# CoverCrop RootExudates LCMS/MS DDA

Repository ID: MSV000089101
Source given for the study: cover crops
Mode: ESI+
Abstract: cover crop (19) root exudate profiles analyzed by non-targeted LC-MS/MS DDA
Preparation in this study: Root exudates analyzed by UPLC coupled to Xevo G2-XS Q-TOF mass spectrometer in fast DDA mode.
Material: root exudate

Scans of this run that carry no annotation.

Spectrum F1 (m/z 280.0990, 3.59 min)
strong (>30%): 280.0964 202.0475 202.0567 226.0839 140.0330 201.0474 112.1160 214.0891 199.1115 122.0641

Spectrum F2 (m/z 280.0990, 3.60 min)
strong (>30%): 202.0528 280.0962 140.0315 201.0432 262.1208 201.0567 223.0942
medium (5-30%): 198.0977 226.0914 120.0837

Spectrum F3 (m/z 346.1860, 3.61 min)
strong (>30%): 275.1103 112.1125 265.1227 130.0539 112.1198 114.0967 247.1464 130.0481 211.0724 288.1815

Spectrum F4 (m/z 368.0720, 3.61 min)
strong (>30%): 149.0235
medium (5-30%): 112.1118 202.0756 162.0677 206.0545 199.9972 350.2141 268.1671 173.0261 350.2410

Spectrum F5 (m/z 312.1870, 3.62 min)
strong (>30%): 112.1099 112.1168
medium (5-30%): 266.1529 133.9844 250.1198 295.1057 252.1605 295.2137 149.1037 183.1089

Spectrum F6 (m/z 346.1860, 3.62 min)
strong (>30%): 112.1144 275.1081 346.1836
medium (5-30%): 170.0872 265.1152 171.0657 242.1170 288.1752 247.0613 212.0880

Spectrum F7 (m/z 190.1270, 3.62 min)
strong (>30%): 108.0812 108.0866
medium (5-30%): 93.0576 120.0820 103.0520
weak (<5%): 167.0698 144.0872 93.0679 92.0546

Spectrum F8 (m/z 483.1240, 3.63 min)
strong (>30%): 340.2660 227.1760 465.1721 467.3204 340.2473 368.1140 112.1146 354.2416
medium (5-30%): 329.1061 466.2184

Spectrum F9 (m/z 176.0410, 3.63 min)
strong (>30%): 133.0284
medium (5-30%): 105.0369 105.0310 129.0683 105.0792 105.0570 134.0324 146.0976 77.0404 131.0864

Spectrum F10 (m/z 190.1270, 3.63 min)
strong (>30%): 108.0812
medium (5-30%): 93.0602 120.0816 109.0915
weak (<5%): 107.0682 144.0490

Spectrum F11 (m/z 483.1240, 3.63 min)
strong (>30%): 340.2601 227.1777 357.2886 421.1670 114.0908
medium (5-30%): 241.1539 465.1744 467.3238 317.1606 465.1886

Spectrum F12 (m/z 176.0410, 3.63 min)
strong (>30%): 133.0325 77.0404
medium (5-30%): 161.0895 105.0317 72.9902 105.0374 103.0566 135.0514 115.0630 161.1180
